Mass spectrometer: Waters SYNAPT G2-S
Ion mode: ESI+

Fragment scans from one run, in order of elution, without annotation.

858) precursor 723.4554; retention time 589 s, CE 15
strong (>30%): 709.4448 712.2823 723.4515
medium (5-30%): 89.0615 262.8947 438.7610 555.3361 668.4147 691.7044 692.6251 695.0258 697.4266 697.9175 698.0270 698.4326 705.0880 710.0306 710.7711 713.6308 716.2925

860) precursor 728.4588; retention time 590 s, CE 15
strong (>30%): 89.0608 694.6265 695.4371 702.4415 708.1437 717.2725 719.2803 719.4460 728.4645
medium (5-30%): 701.4265 705.4341 705.9364 709.7840 715.6450 716.2443 719.1131 719.6095 720.5830

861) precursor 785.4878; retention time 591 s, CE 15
strong (>30%): 184.0733 785.4823 785.4977
medium (5-30%): 89.0606 185.0762 520.3215 534.5256 713.9329 714.4246 734.1243 737.4711 745.7117 747.8539 753.2665 753.4561 761.2967 765.6852 773.6494 773.8775 774.0786 774.2965 776.7991 777.7659

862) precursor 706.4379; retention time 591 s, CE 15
strong (>30%): 706.4423
medium (5-30%): 89.0609 585.9890 695.0926
weak (<5%): 199.0944 381.2339 403.2316 437.2858 461.2850 475.2803 490.3011 505.3127 513.3187 538.3280 627.3843 637.7719 660.8018 671.8002 677.2007 681.1329 690.9280 695.4268 696.5921 704.6069

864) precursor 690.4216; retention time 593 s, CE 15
strong (>30%): 690.4286
medium (5-30%): 89.0614 133.0887 257.1335 358.2287 449.2706 497.7983 499.9661 519.3069 519.8260 533.4323 534.6533 534.8232 549.5742 553.3423 559.0212 575.3526 587.7467 596.8709 603.5734 622.3877 633.4053 641.1189 653.3997 658.9006 671.9186 680.4143 686.6672 688.6122 688.7627

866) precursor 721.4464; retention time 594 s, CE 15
strong (>30%): 721.4515
medium (5-30%): 541.3158 593.3368 636.7285 679.4485 684.8185 686.8240 689.0284 689.4370 690.0892 690.4308 695.1014 699.4312 700.2768 700.9277 702.2763 703.0013 703.7285 706.4343 710.1671 710.2311 711.1072 712.2821 713.2839 719.7722 719.9434

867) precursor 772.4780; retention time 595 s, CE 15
strong (>30%): 756.4664 772.4677 772.4896
medium (5-30%): 651.0651 686.1392 726.4352 727.4520 727.8551 731.7939 735.6549 738.8492 739.2540 739.4684 744.2632 751.4574 751.8866 758.1174 759.7836 760.8041 765.2908

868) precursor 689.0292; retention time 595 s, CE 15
strong (>30%): 689.0294
medium (5-30%): 539.9180 629.8841 632.5922 634.0641 651.0805 658.6531 663.4114 665.4240 680.4302 680.5911
weak (<5%): 452.0684 620.2269 637.3854 647.0629 671.2443 674.4236 676.1763 677.2238 677.3881 677.6292 678.0936

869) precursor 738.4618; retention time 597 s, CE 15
strong (>30%): 738.4547 738.4711
medium (5-30%): 89.0596 455.0687 533.3293 533.4828 619.7860 675.4219 711.9276 711.9438 718.4440 726.8628 727.0577 727.2458 727.4501 727.8594 728.5966 729.1130 729.2748 729.4454 736.4641

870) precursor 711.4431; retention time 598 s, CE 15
strong (>30%): 563.3336 709.4512 711.4324
medium (5-30%): 87.0442 89.0605 133.0856 531.5198 534.6661 547.3496 652.9914 655.5192 662.9846 676.5439 677.4288 680.0328 687.5819 688.1043 690.9979 693.7723 694.6728 696.9333 697.2654 697.6340 698.0313 699.6005 700.4469 702.4510 709.6447

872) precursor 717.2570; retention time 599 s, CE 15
strong (>30%): 89.0598 396.9172 618.3654 645.9470 657.5344 680.4332 686.3730 689.0435 689.2382 689.7614 692.9268 696.0919 697.3887 698.2083 698.6772 700.1154 704.7756 704.9362 707.4348 707.7696 709.8290 715.4368 715.6434 717.2471

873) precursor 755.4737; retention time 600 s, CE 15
strong (>30%): 741.6573 741.8611 746.2953 746.4555 746.4840 753.9682 755.4725
medium (5-30%): 89.0609 381.8246 520.1454 546.9919 587.8564 625.1188 695.5717 712.8723 718.2464 731.6276 731.7869 737.0687 743.6293 743.7023 744.6523 744.8623 745.4819 746.4365 747.5909 753.4565

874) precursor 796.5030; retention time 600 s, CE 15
strong (>30%): 796.4993
medium (5-30%): 186.1238 490.3144 728.2242 735.6610 744.5891 744.6715 746.2408 749.2247 753.1529 763.5173 765.2852 767.8889 768.3007 770.6442 773.1544 777.4773 777.8170 778.0834 782.6841 784.9891 785.1102 785.1435 785.4891 786.6584 794.5057 794.8135 794.8253 794.9141

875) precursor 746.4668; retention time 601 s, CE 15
strong (>30%): 746.4640
medium (5-30%): 89.0600 133.0870 387.2374 457.7779 519.3211 645.0671 680.9260 694.4255 700.6576 709.4323 709.6365 717.2789 726.4449 733.0576 733.6423 734.7808 735.6651 736.0736 736.4637 737.4404 739.4594 741.4605 744.4690 744.8547

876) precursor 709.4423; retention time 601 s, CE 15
strong (>30%): 709.4395
medium (5-30%): 89.0613 680.4332 697.4315 698.0309
weak (<5%): 431.2661 482.2849 631.4174 665.4150 676.7506 677.8199 683.0295 691.1775 693.4325 695.0410 697.2643 697.6048 697.7498 698.4407 700.1039 700.6132 702.9345 705.4359 707.5837 707.8723

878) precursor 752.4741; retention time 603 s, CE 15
strong (>30%): 669.6604 670.4091 738.4621 739.0641 741.6498 752.4766
medium (5-30%): 89.0606 95.9291 655.5840 682.5852 685.6010 690.6177 694.8630 701.0062 712.1224 722.0521 724.2316 727.1617 731.4475 738.2618 738.8501 738.8628 741.1522 741.6227 742.8989 743.9115 744.3435 745.3157

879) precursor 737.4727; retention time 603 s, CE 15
strong (>30%): 558.3619 596.5466 607.3781 685.4067 692.0370 700.4362 703.8412 704.0329 706.7717 709.2405 709.4519 710.8663 712.2444 713.0997 720.4411 720.6697 726.8514 727.0522 728.9401 729.2979 729.4434 735.8547 737.4755

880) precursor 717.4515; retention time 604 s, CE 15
strong (>30%): 707.4139 717.4443
medium (5-30%): 417.2515 670.0847 670.8712 683.4316 686.5958 692.9286 692.9956 694.9963 699.3755 701.6082 702.4438 704.0249 705.1036 707.2736 708.7142 712.9827

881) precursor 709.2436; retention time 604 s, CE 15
strong (>30%): 709.2458
medium (5-30%): 89.0599 379.2359 506.6066 571.1554 600.7838 617.8879 630.7288 645.5627 670.3971 675.2305 676.2518 680.6160 682.5845 683.9895 690.2731 695.4165 695.4334 697.6420 699.6008 699.7589 699.8786 707.4515 707.5773

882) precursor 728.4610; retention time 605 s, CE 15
strong (>30%): 213.1103 700.0031 704.4398 706.9365 717.8424 718.4458 728.4515 728.4702
medium (5-30%): 89.0583 578.0199 607.3707 679.6282 689.6761 698.0782 699.7680 705.7731 714.6239 717.8598 718.7781 719.8038 726.6215 726.9574

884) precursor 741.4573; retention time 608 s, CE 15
strong (>30%): 741.4618
medium (5-30%): 644.6080 695.0961 709.6523 731.2855 731.7846
weak (<5%): 89.0607 585.9767 636.7189 701.3837 709.0420 716.7476 717.6315 721.8764 722.7281 728.7888 730.2576 730.4596 731.9348 731.9641 733.6311 738.7672

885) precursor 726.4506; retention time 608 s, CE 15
strong (>30%): 714.2687 726.4459
medium (5-30%): 89.0598 133.0874 431.2609 529.3298 548.8405 551.0438 555.3465 588.8753 652.4030 675.9266 679.4248 682.8270 685.4087 691.4291 692.2317 699.4272 699.6030 701.5573 708.4165 709.4348 712.2443 714.1118 714.2803 714.4620 716.0291 717.1104

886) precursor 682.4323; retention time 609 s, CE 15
strong (>30%): 87.0435 89.0620 133.0860 373.2231 459.6758 471.5361 475.9476 491.2803 523.5632 528.1287 549.3301 572.5948 593.1849 615.3824 629.5647 636.1463 643.4031 650.8302 656.3963 656.9233 663.5468 663.8364 665.4193 668.2571 670.9187 671.2268 671.4158 671.6935 674.4034 674.6411 674.7766 680.6134

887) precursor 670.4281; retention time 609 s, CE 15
strong (>30%): 670.4200
medium (5-30%): 89.0611 394.4871 424.2542 486.3394 523.3340 533.3354 544.3479 562.9523 576.6298 578.0002 609.3328 620.7156 631.3852 631.9746 635.7904 643.4115 643.7450 653.4072 653.7311 654.1649 657.2038 657.9774 658.3970 658.9106 660.9126 665.2371 665.9843

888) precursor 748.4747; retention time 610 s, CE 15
strong (>30%): 748.4776
medium (5-30%): 89.0610 512.8156 537.1852 620.7198 662.4019 692.4287 696.6603 703.8638 706.7806 712.0366 721.7831 722.4356 724.1100 724.1623 726.7347 727.6916 733.8645 734.9163 735.8484 738.6649 739.4518 741.5986

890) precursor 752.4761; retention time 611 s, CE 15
strong (>30%): 752.4745
medium (5-30%): 89.0606 679.4286 693.2983 697.4037 699.9375 704.7857 715.4556 720.6517 721.0667 726.7764 727.4600 730.5938 738.2363 738.8576 738.8745 741.0757 741.2607 741.4567 741.5757 741.6800 742.2676 743.1108 749.4593 750.6619

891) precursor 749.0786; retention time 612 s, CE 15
strong (>30%): 446.2727 524.0016 561.3553 569.6793 655.2508 707.4497 721.0533 721.7806 724.4498 724.9579 729.2910 733.4526 733.9675 738.4637 738.6505 738.9482 739.7836 739.7966 742.1284 747.4672 747.5690

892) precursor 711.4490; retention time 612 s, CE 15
strong (>30%): 89.0610 709.9393 711.4487
medium (5-30%): 199.0941 359.4383 461.2680 461.2845 489.8015 551.3029 555.3536 607.3745 632.3874 656.0776 668.4185 673.2524 675.5994 676.3577 677.2155 683.2219 687.4267 695.4403 699.1338 700.4363 706.4202 709.4432 709.8599

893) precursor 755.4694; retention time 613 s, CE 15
strong (>30%): 709.4402 729.1233 755.4588 755.4761
medium (5-30%): 89.0599 374.2347 379.2332 402.9935 416.2581 416.7616 460.5518 465.9638 472.5372 561.3632 614.3910 636.0029 648.6000 699.9287 707.4106 708.1143 720.4327 721.4628 723.7713 729.2880 729.6545 731.4580 731.7755 739.3802 744.8772 753.4573

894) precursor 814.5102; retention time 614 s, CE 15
strong (>30%): 133.0877 694.4462 709.2546 741.2595 742.7394 782.8145 790.4893 803.1053 811.0317 814.5018
medium (5-30%): 103.0781 208.1356 482.1268 508.3183 547.9932 602.3688 614.8692 636.3798 681.7005 723.4594 723.9367 741.4700 769.4850 772.5881 785.8264 797.0822 807.5076 807.9909 810.9943 812.1732 812.2750
